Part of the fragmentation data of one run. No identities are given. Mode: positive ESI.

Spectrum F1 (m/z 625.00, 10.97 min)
MAJOR (> 25 %):
105.0701 / 133.0862 / 177.1122 / 329.1900 / 385.1783 / 443.3344 / 477.2786 / 485.1125 / 487.3604 / 605.3239

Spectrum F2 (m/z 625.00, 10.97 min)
MAJOR (> 25 %):
105.0700 / 133.0859 / 177.1122 / 329.1896 / 385.1780 / 443.3339 / 487.3597 / 507.2951 / 605.3230 / 611.3572

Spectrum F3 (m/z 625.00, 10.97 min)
MAJOR (> 25 %):
105.0702 / 133.0862 / 177.1123 / 385.1785 / 443.3342 / 487.3604 / 507.2954 / 605.3237 / 606.3271 / 611.3578

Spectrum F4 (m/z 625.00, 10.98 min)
MAJOR (> 25 %):
105.0702 / 133.0863 / 385.1783 / 443.3344 / 463.2689 / 487.3606 / 507.2953 / 605.3233 / 606.3269 / 611.3578

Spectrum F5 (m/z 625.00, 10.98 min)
MAJOR (> 25 %):
105.0700 / 133.0865 / 385.1781 / 419.2437 / 443.3341 / 463.2691 / 487.3607 / 605.3235 / 606.3274 / 611.3585

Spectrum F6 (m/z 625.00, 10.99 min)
MAJOR (> 25 %):
105.0700 / 133.0861 / 385.1773 / 419.2425 / 443.3333 / 463.2683 / 487.3596 / 605.3224 / 606.3265
MODERATE (5–25 %):
561.2959

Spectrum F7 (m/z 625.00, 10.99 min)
MAJOR (> 25 %):
133.0862 / 385.1780 / 443.3336 / 463.2683 / 487.3597 / 531.3858 / 561.2972 / 605.3230 / 606.3269
MODERATE (5–25 %):
567.3338

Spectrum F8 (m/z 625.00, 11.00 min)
MAJOR (> 25 %):
133.0860 / 385.1781 / 443.3341 / 487.3591 / 531.3859 / 561.2971 / 567.3367 / 575.4129 / 605.3232 / 606.3270

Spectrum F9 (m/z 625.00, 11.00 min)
MAJOR (> 25 %):
133.0868 / 385.1782 / 399.3077 / 443.3340 / 487.3601 / 531.3864 / 567.3401 / 575.4125 / 605.3237
MODERATE (5–25 %):
606.3272

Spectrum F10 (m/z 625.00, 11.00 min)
MAJOR (> 25 %):
385.1786 / 399.3081 / 443.3345 / 487.3605 / 531.3870 / 605.3240
MODERATE (5–25 %):
355.2829 / 386.1823 / 567.3449 / 575.4137

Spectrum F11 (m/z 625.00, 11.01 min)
MAJOR (> 25 %):
385.1780 / 399.3084 / 443.3337 / 487.3594
MODERATE (5–25 %):
355.2818 / 386.1819 / 531.3868 / 562.3683 / 567.3465 / 575.4113

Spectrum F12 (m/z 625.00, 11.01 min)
MAJOR (> 25 %):
355.2818 / 385.1782 / 399.3083 / 443.3335 / 487.3597
MODERATE (5–25 %):
386.1819 / 531.3861 / 540.3551 / 562.3685 / 575.4132

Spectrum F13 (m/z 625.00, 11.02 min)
MAJOR (> 25 %):
355.2823 / 385.1785 / 399.3080 / 443.3345 / 487.3596
MODERATE (5–25 %):
201.0467 / 386.1815 / 531.3859 / 540.3552 / 562.3686

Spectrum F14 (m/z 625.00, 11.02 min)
MAJOR (> 25 %):
355.2817 / 385.1785 / 399.3076 / 443.3338 / 487.3599
MODERATE (5–25 %):
201.0471 / 386.1813 / 531.3867 / 540.3540 / 562.3679

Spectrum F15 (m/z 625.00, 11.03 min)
MAJOR (> 25 %):
355.2821 / 385.1786 / 399.3084 / 443.3340
MODERATE (5–25 %):
201.0469 / 386.1814 / 487.3604 / 531.3864 / 540.3555 / 562.3683

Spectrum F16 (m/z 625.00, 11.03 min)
MAJOR (> 25 %):
355.2816 / 385.1781 / 399.3078 / 443.3344 / 487.3598
MODERATE (5–25 %):
201.0474 / 386.1813 / 531.3857 / 540.3537 / 562.3694

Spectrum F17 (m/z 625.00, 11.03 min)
MAJOR (> 25 %):
355.2813 / 385.1780 / 399.3078 / 443.3336 / 487.3603
MODERATE (5–25 %):
279.0940 / 386.1811 / 531.3860 / 540.3549 / 562.3671

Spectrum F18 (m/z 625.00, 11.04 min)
MAJOR (> 25 %):
385.1782 / 399.3080 / 443.3343 / 487.3601
MODERATE (5–25 %):
105.0704 / 355.2822 / 386.1819 / 531.3865 / 540.3551 / 562.3677

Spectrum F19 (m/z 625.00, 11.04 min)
MAJOR (> 25 %):
385.1782 / 399.3081 / 443.3343 / 487.3598
MODERATE (5–25 %):
105.0703 / 256.2639 / 279.0942 / 386.1814 / 531.3857 / 540.3549

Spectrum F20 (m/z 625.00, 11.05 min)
MAJOR (> 25 %):
256.2637 / 385.1782 / 399.3077 / 443.3333 / 487.3596
MODERATE (5–25 %):
105.0700 / 444.3377 / 531.3858 / 540.3550 / 622.3392

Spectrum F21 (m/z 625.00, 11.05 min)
MAJOR (> 25 %):
256.2638 / 385.1785 / 399.3086 / 443.3339 / 487.3606 / 531.3861
MODERATE (5–25 %):
105.0703 / 444.3378 / 575.4132 / 622.3401

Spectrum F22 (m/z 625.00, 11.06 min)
MAJOR (> 25 %):
256.2640 / 385.1788 / 399.3084 / 443.3343 / 487.3604 / 531.3866 / 575.4132
MODERATE (5–25 %):
444.3377 / 619.4384 / 622.3390

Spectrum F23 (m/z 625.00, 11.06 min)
MAJOR (> 25 %):
256.2640 / 385.1787 / 399.3083 / 443.3344 / 487.3606 / 531.3863 / 575.4127 / 619.4388
MODERATE (5–25 %):
444.3377 / 600.3268

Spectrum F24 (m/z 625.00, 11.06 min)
MAJOR (> 25 %):
256.2642 / 385.1783 / 399.3080 / 443.3342 / 487.3602 / 531.3863 / 575.4130 / 619.4392
MODERATE (5–25 %):
444.3373 / 488.3637

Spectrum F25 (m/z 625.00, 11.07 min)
MAJOR (> 25 %):
256.2641 / 385.1783 / 399.3077 / 443.3339 / 487.3605 / 531.3865 / 575.4127 / 619.4388
MODERATE (5–25 %):
105.0701 / 488.3641

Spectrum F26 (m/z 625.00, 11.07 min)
MAJOR (> 25 %):
256.2638 / 385.1783 / 399.3078 / 443.3342 / 487.3605 / 531.3862 / 575.4124 / 619.4389
MODERATE (5–25 %):
488.3636 / 578.3135

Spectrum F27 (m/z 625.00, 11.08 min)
MAJOR (> 25 %):
89.0599 / 105.0701 / 385.1793 / 399.3099 / 443.3353 / 487.3618 / 496.3296 / 531.3881 / 575.4149 / 619.4407

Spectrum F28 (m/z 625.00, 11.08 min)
MAJOR (> 25 %):
105.0702 / 385.1782 / 399.3077 / 443.3338 / 487.3606 / 496.3288 / 518.3420 / 531.3865 / 575.4128 / 619.4392

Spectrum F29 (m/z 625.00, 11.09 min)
MAJOR (> 25 %):
201.0464 / 385.1778 / 399.3075 / 443.3340 / 487.3604 / 496.3282 / 518.3414 / 531.3862 / 575.4122 / 619.4383

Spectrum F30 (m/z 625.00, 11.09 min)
MAJOR (> 25 %):
355.2820 / 385.1778 / 443.3348 / 487.3604 / 496.3291 / 496.8300 / 518.3425 / 531.3864 / 575.4130 / 619.4388

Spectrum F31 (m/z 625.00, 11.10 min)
MAJOR (> 25 %):
355.2823 / 385.1787 / 443.3337 / 487.3602 / 496.3287 / 496.8313 / 518.3415 / 531.3864 / 575.4126 / 619.4382

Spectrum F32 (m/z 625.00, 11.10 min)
MAJOR (> 25 %):
282.2797 / 355.2819 / 385.1779 / 443.3331 / 487.3599 / 496.3282 / 496.8308 / 518.3417 / 531.3872 / 575.4117

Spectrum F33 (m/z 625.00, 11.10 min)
MAJOR (> 25 %):
95.0857 / 135.1172 / 282.2798 / 355.2825 / 385.1784 / 443.3353 / 487.3601 / 496.3284 / 496.8308 / 518.3428

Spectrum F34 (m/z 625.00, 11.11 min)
MAJOR (> 25 %):
95.0857 / 135.1172 / 282.2796 / 355.2818 / 385.1783 / 443.3337 / 487.3598 / 496.3282 / 496.8296 / 518.3416

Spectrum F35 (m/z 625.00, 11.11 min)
MAJOR (> 25 %):
282.2791 / 355.2821 / 385.1781 / 443.3327 / 487.3601 / 496.3290 / 496.8304 / 518.3423
MODERATE (5–25 %):
201.0471 / 279.0938

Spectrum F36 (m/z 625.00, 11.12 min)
MAJOR (> 25 %):
355.2815 / 385.1782 / 496.3283 / 496.8301 / 518.3416
MODERATE (5–25 %):
201.0464 / 279.0933 / 282.2800 / 443.3330 / 487.3602

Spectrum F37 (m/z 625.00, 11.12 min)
MAJOR (> 25 %):
355.2822 / 385.1784 / 496.3293 / 496.8306
MODERATE (5–25 %):
201.0464 / 279.0947 / 443.3334 / 487.3602 / 497.3333 / 518.3420

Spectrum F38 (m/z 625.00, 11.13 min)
MAJOR (> 25 %):
355.2819 / 385.1781 / 496.3288 / 496.8312
MODERATE (5–25 %):
201.0462 / 279.0936 / 443.3342 / 487.3600 / 497.3316 / 518.3419

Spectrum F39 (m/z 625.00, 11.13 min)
MAJOR (> 25 %):
385.1789 / 496.3286 / 496.8307
MODERATE (5–25 %):
201.0467 / 266.9991 / 279.0940 / 355.0705 / 355.2816 / 443.3343 / 518.3436

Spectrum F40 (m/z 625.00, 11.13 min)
MAJOR (> 25 %):
266.9997 / 385.1788 / 496.3296 / 496.8315
MODERATE (5–25 %):
201.0466 / 279.0941 / 355.0710 / 355.2824 / 443.3351 / 497.3332

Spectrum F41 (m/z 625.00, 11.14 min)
MAJOR (> 25 %):
266.9991 / 355.0700 / 385.1781 / 496.3288 / 496.8310
MODERATE (5–25 %):
201.0463 / 279.0931 / 355.2816 / 497.3321 / 518.3417

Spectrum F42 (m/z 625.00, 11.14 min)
MAJOR (> 25 %):
266.9993 / 355.0704 / 385.1780 / 496.3288 / 496.8305
MODERATE (5–25 %):
201.0465 / 279.0942 / 355.2814 / 443.3347 / 497.3324

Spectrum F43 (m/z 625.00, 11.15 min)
MAJOR (> 25 %):
266.9998 / 355.0700 / 385.1790 / 496.3287 / 496.8308
MODERATE (5–25 %):
279.0938 / 309.2790 / 356.0700 / 443.3349 / 497.3323

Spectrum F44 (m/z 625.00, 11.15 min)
MAJOR (> 25 %):
266.9991 / 355.0701 / 385.1781 / 496.3281 / 496.8305
MODERATE (5–25 %):
201.0470 / 279.0940 / 309.2783 / 443.3333 / 497.3335

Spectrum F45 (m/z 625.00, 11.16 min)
MAJOR (> 25 %):
266.9995 / 355.0705 / 385.1784 / 496.3286 / 496.8307
MODERATE (5–25 %):
201.0467 / 279.0935 / 309.2794 / 443.3339 / 497.3335

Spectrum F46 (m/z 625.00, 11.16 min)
MAJOR (> 25 %):
266.9991 / 385.1781 / 496.3283 / 496.8302
MODERATE (5–25 %):
201.0468 / 279.0934 / 309.2785 / 355.0700 / 443.3336 / 497.3327

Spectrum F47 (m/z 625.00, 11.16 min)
MAJOR (> 25 %):
385.1783 / 496.3283 / 496.8301
MODERATE (5–25 %):
201.0466 / 266.9992 / 279.0931 / 309.2787 / 355.0703 / 443.3343 / 497.3320

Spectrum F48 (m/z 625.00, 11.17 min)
MAJOR (> 25 %):
385.1787 / 496.3292 / 496.8312
MODERATE (5–25 %):
98.9617 / 201.0468 / 279.0945 / 309.2793 / 443.3341 / 497.3332 / 578.3146

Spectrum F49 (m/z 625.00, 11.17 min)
MAJOR (> 25 %):
385.1786 / 496.3287 / 496.8304
MODERATE (5–25 %):
201.0467 / 279.0939 / 309.2793 / 386.1837 / 443.3353 / 497.3326 / 578.3137

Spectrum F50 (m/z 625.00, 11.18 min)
MAJOR (> 25 %):
385.1781 / 496.3286 / 496.8302
MODERATE (5–25 %):
98.9616 / 201.0464 / 279.0934 / 309.2794 / 386.1820 / 443.3334 / 497.3326

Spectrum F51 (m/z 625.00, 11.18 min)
MAJOR (> 25 %):
385.1779 / 496.3283 / 496.8304
MODERATE (5–25 %):
133.0862 / 201.0465 / 279.0944 / 309.2787 / 386.1818 / 443.3342 / 497.3329

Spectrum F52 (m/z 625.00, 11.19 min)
MAJOR (> 25 %):
385.1780 / 496.3286 / 496.8300
MODERATE (5–25 %):
201.0462 / 279.0941 / 309.2793 / 386.1812 / 443.3353 / 497.3313 / 621.3632

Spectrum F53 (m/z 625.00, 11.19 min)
MAJOR (> 25 %):
385.1781 / 496.3284 / 496.8303
MODERATE (5–25 %):
201.0468 / 279.0930 / 309.2782 / 386.1811 / 443.3340 / 497.3323 / 621.3631

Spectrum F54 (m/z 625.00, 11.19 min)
MAJOR (> 25 %):
385.1781 / 496.3280 / 496.8305
MODERATE (5–25 %):
201.0469 / 270.2797 / 279.0938 / 309.2784 / 386.1821 / 443.3343 / 497.3321

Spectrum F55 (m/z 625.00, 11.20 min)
MAJOR (> 25 %):
309.2788 / 385.1782 / 496.3286 / 496.8309
MODERATE (5–25 %):
201.0471 / 270.2796 / 279.0942 / 386.1810 / 443.3350 / 497.3322

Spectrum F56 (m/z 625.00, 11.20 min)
MAJOR (> 25 %):
309.2789 / 385.1777 / 496.3287 / 496.8306
MODERATE (5–25 %):
201.0462 / 270.2792 / 279.0931 / 386.1820 / 443.3327 / 497.3304

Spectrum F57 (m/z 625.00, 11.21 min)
MAJOR (> 25 %):
309.2791 / 385.1780 / 496.3282 / 496.8302
MODERATE (5–25 %):
201.0472 / 270.2787 / 279.0940 / 386.1810 / 443.3336 / 497.3317

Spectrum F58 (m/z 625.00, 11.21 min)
MAJOR (> 25 %):
385.1781 / 496.3289 / 496.8310
MODERATE (5–25 %):
201.0470 / 270.2795 / 279.0941 / 309.2786 / 386.1809 / 443.3332 / 497.3327

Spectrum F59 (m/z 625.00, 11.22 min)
MAJOR (> 25 %):
385.1784 / 496.3290 / 496.8305
MODERATE (5–25 %):
98.9617 / 201.0463 / 270.2797 / 279.0934 / 309.2792 / 386.1817 / 443.3341

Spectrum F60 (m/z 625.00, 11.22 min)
MAJOR (> 25 %):
385.1782 / 496.3287 / 496.8302
MODERATE (5–25 %):
98.9615 / 201.0464 / 279.0939 / 309.2789 / 386.1813 / 443.3341 / 497.3311

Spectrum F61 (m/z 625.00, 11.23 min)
MAJOR (> 25 %):
385.1783 / 496.3281
MODERATE (5–25 %):
98.9618 / 201.0465 / 279.0938 / 309.2794 / 379.1619 / 386.1815 / 443.3336 / 496.8306

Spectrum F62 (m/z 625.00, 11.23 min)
MAJOR (> 25 %):
385.1778 / 496.3281
MODERATE (5–25 %):
100.0762 / 201.0465 / 279.0931 / 309.2788 / 379.1613 / 386.1812 / 443.3330 / 496.8299

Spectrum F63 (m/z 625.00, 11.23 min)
MAJOR (> 25 %):
385.1781 / 496.3276
MODERATE (5–25 %):
133.0863 / 201.0470 / 279.0937 / 309.2787 / 379.1612 / 386.1818 / 443.3345 / 496.8294

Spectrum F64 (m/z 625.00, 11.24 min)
MAJOR (> 25 %):
385.1780 / 496.3283
MODERATE (5–25 %):
133.0868 / 201.0466 / 279.0936 / 309.2795 / 379.1616 / 386.1822 / 443.3345 / 496.8307

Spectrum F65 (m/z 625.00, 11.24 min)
MAJOR (> 25 %):
385.1782 / 496.3286
MODERATE (5–25 %):
201.0467 / 279.0936 / 309.2790 / 379.1604 / 386.1813 / 443.3337 / 496.8312 / 512.5026

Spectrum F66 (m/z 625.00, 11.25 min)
MAJOR (> 25 %):
385.1785 / 496.3287
MODERATE (5–25 %):
98.9617 / 201.0468 / 279.0933 / 309.2792 / 386.1814 / 443.3348 / 496.8317 / 512.5038

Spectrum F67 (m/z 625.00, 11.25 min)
MAJOR (> 25 %):
385.1782 / 496.3289
MODERATE (5–25 %):
98.9619 / 201.0464 / 279.0939 / 309.2792 / 386.1817 / 443.3352 / 496.8302 / 512.5042

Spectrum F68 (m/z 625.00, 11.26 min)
MAJOR (> 25 %):
385.1780 / 496.3279
MODERATE (5–25 %):
98.9618 / 201.0467 / 270.2792 / 279.0936 / 309.2787 / 386.1820 / 496.8309 / 512.5032

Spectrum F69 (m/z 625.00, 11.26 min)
MAJOR (> 25 %):
309.2788 / 385.1778 / 496.3285
MODERATE (5–25 %):
98.9618 / 201.0470 / 270.2793 / 279.0934 / 386.1809 / 443.3343 / 496.8313

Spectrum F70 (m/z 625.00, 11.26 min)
MAJOR (> 25 %):
385.1783
MODERATE (5–25 %):
98.9616 / 201.0466 / 270.2793 / 279.0936 / 309.2785 / 386.1830 / 443.3356 / 496.3279 / 496.8301

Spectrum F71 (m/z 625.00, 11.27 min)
MAJOR (> 25 %):
270.2795 / 385.1781
MODERATE (5–25 %):
100.0763 / 201.0470 / 279.0935 / 309.2795 / 386.1815 / 443.3333 / 496.3286 / 496.8306

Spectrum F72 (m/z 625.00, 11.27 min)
MAJOR (> 25 %):
270.2796 / 385.1780
MODERATE (5–25 %):
98.9624 / 100.0762 / 201.0466 / 279.0938 / 309.2797 / 386.1811 / 443.3341 / 496.3284

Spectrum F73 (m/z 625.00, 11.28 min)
MAJOR (> 25 %):
385.1783
MODERATE (5–25 %):
98.9614 / 201.0470 / 270.2796 / 279.0934 / 309.2791 / 386.1826 / 443.3335 / 496.3286 / 545.4023

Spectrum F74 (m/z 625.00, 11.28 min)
MAJOR (> 25 %):
385.1781
MODERATE (5–25 %):
98.9619 / 201.0471 / 270.2799 / 279.0942 / 309.2789 / 386.1812 / 443.3343 / 496.3280 / 545.4023

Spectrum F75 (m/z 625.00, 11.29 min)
MAJOR (> 25 %):
385.1786
MODERATE (5–25 %):
98.9616 / 201.0469 / 270.2803 / 279.0941 / 309.2792 / 386.1817 / 443.3330 / 496.3311 / 545.4023

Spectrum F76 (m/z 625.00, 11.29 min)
MAJOR (> 25 %):
201.0465 / 385.1788
MODERATE (5–25 %):
100.0762 / 279.0943 / 309.2794 / 376.3192 / 386.1823 / 399.3088 / 443.3334 / 496.3281

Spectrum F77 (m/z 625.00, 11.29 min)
MAJOR (> 25 %):
385.1783
MODERATE (5–25 %):
98.9619 / 201.0468 / 279.0934 / 309.2809 / 376.3189 / 386.1821 / 443.3347 / 545.4030 / 591.3865

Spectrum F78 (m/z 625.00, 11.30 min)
MAJOR (> 25 %):
201.0470 / 385.1783
MODERATE (5–25 %):
98.9617 / 279.0939 / 309.2792 / 376.3184 / 386.1821 / 443.3342 / 591.3867 / 613.4019

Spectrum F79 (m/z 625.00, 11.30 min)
MAJOR (> 25 %):
279.0945 / 385.1785
MODERATE (5–25 %):
201.0466 / 309.2792 / 376.3189 / 386.1814 / 443.3336 / 545.4025 / 591.3894 / 613.4030

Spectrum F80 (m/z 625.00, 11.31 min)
MAJOR (> 25 %):
201.0470 / 279.0939 / 385.1787
MODERATE (5–25 %):
98.9615 / 309.2787 / 376.3188 / 386.1815 / 443.3348 / 591.3868 / 613.4020

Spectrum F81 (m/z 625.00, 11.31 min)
MAJOR (> 25 %):
201.0479 / 279.0943 / 385.1788 / 591.3878
MODERATE (5–25 %):
98.9618 / 309.2793 / 376.3188 / 399.3088 / 443.3340 / 613.4028

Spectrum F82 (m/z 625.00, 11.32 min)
MAJOR (> 25 %):
201.0466 / 279.0941 / 385.1783 / 591.3879 / 613.4019
MODERATE (5–25 %):
98.9617 / 100.0759 / 309.2806 / 399.3093 / 443.3349

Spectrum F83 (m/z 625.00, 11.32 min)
MAJOR (> 25 %):
201.0463 / 279.0937 / 385.1782 / 591.3867 / 613.4014
MODERATE (5–25 %):
98.9616 / 100.0760 / 443.3350 / 569.3770 / 613.9038

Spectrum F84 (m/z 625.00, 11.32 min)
MAJOR (> 25 %):
201.0467 / 279.0939 / 385.1787 / 443.3348 / 591.3865 / 613.4020
MODERATE (5–25 %):
98.9621 / 569.3757 / 591.8910 / 613.9039

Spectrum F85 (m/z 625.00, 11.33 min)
MAJOR (> 25 %):
201.0468 / 279.0938 / 385.1786 / 399.3087 / 443.3355 / 569.3753 / 591.3882 / 591.8911 / 613.4018 / 613.9044

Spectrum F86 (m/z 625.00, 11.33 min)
MAJOR (> 25 %):
98.9618 / 201.0467 / 279.0941 / 385.1787 / 399.3074 / 443.3347 / 569.3749 / 591.3886 / 591.8914 / 613.4022

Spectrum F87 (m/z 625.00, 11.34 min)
MAJOR (> 25 %):
98.9616 / 100.0758 / 201.0468 / 279.0945 / 369.2998 / 376.3200 / 385.1803 / 569.3778 / 591.3900 / 613.4046

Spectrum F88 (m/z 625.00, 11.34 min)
MAJOR (> 25 %):
201.0463 / 279.0944 / 369.2967 / 376.3182 / 385.1782 / 501.3764 / 569.3757 / 591.3878 / 591.8901 / 613.4018

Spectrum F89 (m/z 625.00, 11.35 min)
MAJOR (> 25 %):
201.0468 / 279.0937 / 369.2975 / 376.3181 / 385.1780 / 413.3224 / 501.3750 / 569.3757 / 591.3870 / 613.3998

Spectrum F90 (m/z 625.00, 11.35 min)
MAJOR (> 25 %):
201.0466 / 279.0941 / 369.2974 / 376.3185 / 385.1785 / 413.3234 / 501.3763 / 569.3763 / 591.3884 / 613.4029

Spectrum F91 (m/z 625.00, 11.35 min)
MAJOR (> 25 %):
201.0468 / 279.0940 / 369.2965 / 376.3185 / 385.1783 / 413.3239 / 457.3502 / 501.3749 / 569.3755 / 591.3885

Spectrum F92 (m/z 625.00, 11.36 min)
MAJOR (> 25 %):
201.0468 / 279.0933 / 369.2971 / 376.3184 / 385.1783 / 413.3231 / 457.3496 / 501.3755 / 569.3759 / 591.3874

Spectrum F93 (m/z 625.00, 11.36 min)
MAJOR (> 25 %):
284.2951 / 369.2975 / 376.3188 / 385.1782 / 413.3233 / 457.3493 / 501.3759 / 545.4016 / 569.3746 / 591.3873

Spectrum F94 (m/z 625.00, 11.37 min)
MAJOR (> 25 %):
284.2952 / 369.2976 / 385.1788 / 413.3234 / 457.3496 / 501.3763 / 545.4016 / 569.3757 / 589.4290 / 591.3879

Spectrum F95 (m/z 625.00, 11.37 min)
MAJOR (> 25 %):
284.2948 / 369.2980 / 413.3235 / 457.3493 / 501.3757 / 545.4023 / 569.3745 / 589.4275
MODERATE (5–25 %):
458.3537 / 591.3871

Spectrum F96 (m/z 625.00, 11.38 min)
MAJOR (> 25 %):
284.2946 / 369.2969 / 413.3231 / 457.3493 / 501.3756 / 545.4014 / 569.3748 / 589.4275
MODERATE (5–25 %):
458.3533 / 591.3870

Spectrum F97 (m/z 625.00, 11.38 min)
MAJOR (> 25 %):
369.2976 / 413.3232 / 457.3497 / 501.3755 / 545.4017 / 589.4281
MODERATE (5–25 %):
201.0466 / 284.2946 / 458.3533 / 569.3749

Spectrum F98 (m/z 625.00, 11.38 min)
MAJOR (> 25 %):
369.2975 / 413.3236 / 457.3493 / 501.3754 / 545.4019
MODERATE (5–25 %):
284.2957 / 458.3532 / 502.3788 / 569.3745 / 589.4279

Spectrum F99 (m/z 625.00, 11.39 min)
MAJOR (> 25 %):
369.2973 / 413.3229 / 457.3490 / 501.3746 / 545.4017
MODERATE (5–25 %):
279.0939 / 458.3535 / 547.3625 / 569.3751 / 589.4277

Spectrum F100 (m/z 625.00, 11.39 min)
MAJOR (> 25 %):
369.2986 / 413.3238 / 457.3497 / 501.3766 / 545.4023
MODERATE (5–25 %):
201.0475 / 458.3535 / 547.3615 / 569.3740 / 589.4276

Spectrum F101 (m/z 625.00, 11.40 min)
MAJOR (> 25 %):
369.2987 / 413.3248 / 457.3512 / 501.3775 / 545.4038 / 547.3636 / 569.3773
MODERATE (5–25 %):
279.0947 / 458.3551 / 589.4300

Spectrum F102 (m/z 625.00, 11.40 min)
MAJOR (> 25 %):
369.2977 / 413.3233 / 457.3498 / 501.3759 / 545.4026 / 547.3633
MODERATE (5–25 %):
279.0945 / 458.3529 / 569.3752 / 589.4275

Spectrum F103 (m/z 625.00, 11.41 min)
MAJOR (> 25 %):
369.2976 / 413.3234 / 457.3494 / 501.3760 / 545.4013 / 547.3617
MODERATE (5–25 %):
201.0467 / 458.3529 / 525.3484 / 569.3752

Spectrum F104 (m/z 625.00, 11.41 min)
MAJOR (> 25 %):
369.2971 / 413.3232 / 439.2672 / 457.3497 / 501.3756 / 525.3485 / 545.4012 / 547.3621
MODERATE (5–25 %):
201.0462 / 279.0946

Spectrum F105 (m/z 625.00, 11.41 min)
MAJOR (> 25 %):
369.2971 / 413.3232 / 439.2664 / 457.3492 / 501.3751 / 525.3489 / 545.4014 / 547.3611
MODERATE (5–25 %):
279.0941 / 589.4271

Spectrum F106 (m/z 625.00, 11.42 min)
MAJOR (> 25 %):
369.2981 / 413.3236 / 439.2663 / 457.3494 / 501.3762 / 525.3492 / 545.4017 / 547.3615
MODERATE (5–25 %):
525.8514 / 589.4277

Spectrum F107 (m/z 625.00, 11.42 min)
MAJOR (> 25 %):
369.2977 / 413.3234 / 439.2660 / 457.3493 / 501.3750 / 525.3485 / 545.4014 / 547.3631
MODERATE (5–25 %):
279.0943 / 589.4274

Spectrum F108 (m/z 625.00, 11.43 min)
MAJOR (> 25 %):
369.2975 / 413.3231 / 439.2659 / 457.3492 / 501.3754 / 525.3495 / 545.4020 / 547.3616 / 589.4274
MODERATE (5–25 %):
458.3531

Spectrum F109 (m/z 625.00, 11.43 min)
MAJOR (> 25 %):
369.2971 / 413.3235 / 439.2661 / 457.3498 / 501.3758 / 525.3491 / 545.4020 / 547.3626
MODERATE (5–25 %):
525.8513 / 589.4272

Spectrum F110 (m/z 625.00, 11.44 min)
MAJOR (> 25 %):
369.2976 / 413.3231 / 439.2659 / 457.3492 / 501.3755 / 525.3489 / 525.8515 / 545.4016 / 547.3628
MODERATE (5–25 %):
458.3525

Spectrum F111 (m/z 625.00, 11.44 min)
MAJOR (> 25 %):
413.3234 / 439.2657 / 457.3492 / 501.3752 / 525.3486 / 525.8513 / 545.4006
MODERATE (5–25 %):
440.2687 / 547.3615 / 589.4277

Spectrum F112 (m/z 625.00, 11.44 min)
MAJOR (> 25 %):
413.3228 / 439.2660 / 457.3490 / 501.3752 / 525.3482 / 545.4012
MODERATE (5–25 %):
440.2695 / 525.8504 / 547.3622 / 589.4276

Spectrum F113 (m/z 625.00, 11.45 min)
MAJOR (> 25 %):
413.3231 / 439.2664 / 457.3492 / 501.3753 / 525.3491 / 525.8508
MODERATE (5–25 %):
425.2870 / 440.2693 / 545.4016 / 547.3616

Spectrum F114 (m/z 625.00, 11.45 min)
MAJOR (> 25 %):
413.3229 / 425.2867 / 439.2659 / 457.3491 / 501.3754 / 525.3484 / 525.8501
MODERATE (5–25 %):
405.3078 / 440.2698 / 545.4012

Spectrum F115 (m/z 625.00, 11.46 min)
MAJOR (> 25 %):
405.3080 / 413.3232 / 425.2871 / 439.2662 / 457.3496 / 501.3759 / 525.3492 / 525.8511
MODERATE (5–25 %):
526.3466 / 545.4009

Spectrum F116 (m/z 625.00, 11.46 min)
MAJOR (> 25 %):
405.3085 / 425.2868 / 439.2660 / 457.3489 / 525.3484 / 525.8510
MODERATE (5–25 %):
250.1778 / 413.3228 / 426.2900 / 501.3753

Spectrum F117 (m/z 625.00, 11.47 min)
MAJOR (> 25 %):
425.2870 / 525.3493
MODERATE (5–25 %):
250.1776 / 405.3088 / 413.3230 / 426.2903 / 439.2664 / 457.3497 / 501.3757 / 525.8510

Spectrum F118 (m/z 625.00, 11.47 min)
MAJOR (> 25 %):
425.2869 / 525.3492
MODERATE (5–25 %):
250.1779 / 405.3085 / 413.3231 / 426.2904 / 439.2669 / 457.3495 / 501.3752 / 525.8513

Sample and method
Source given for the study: cover crops
Sample: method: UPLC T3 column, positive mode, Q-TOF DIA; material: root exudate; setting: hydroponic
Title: CoverCrop RootExudates LCMS/MS DIA
Keywords: cover crops, root exudates
Repository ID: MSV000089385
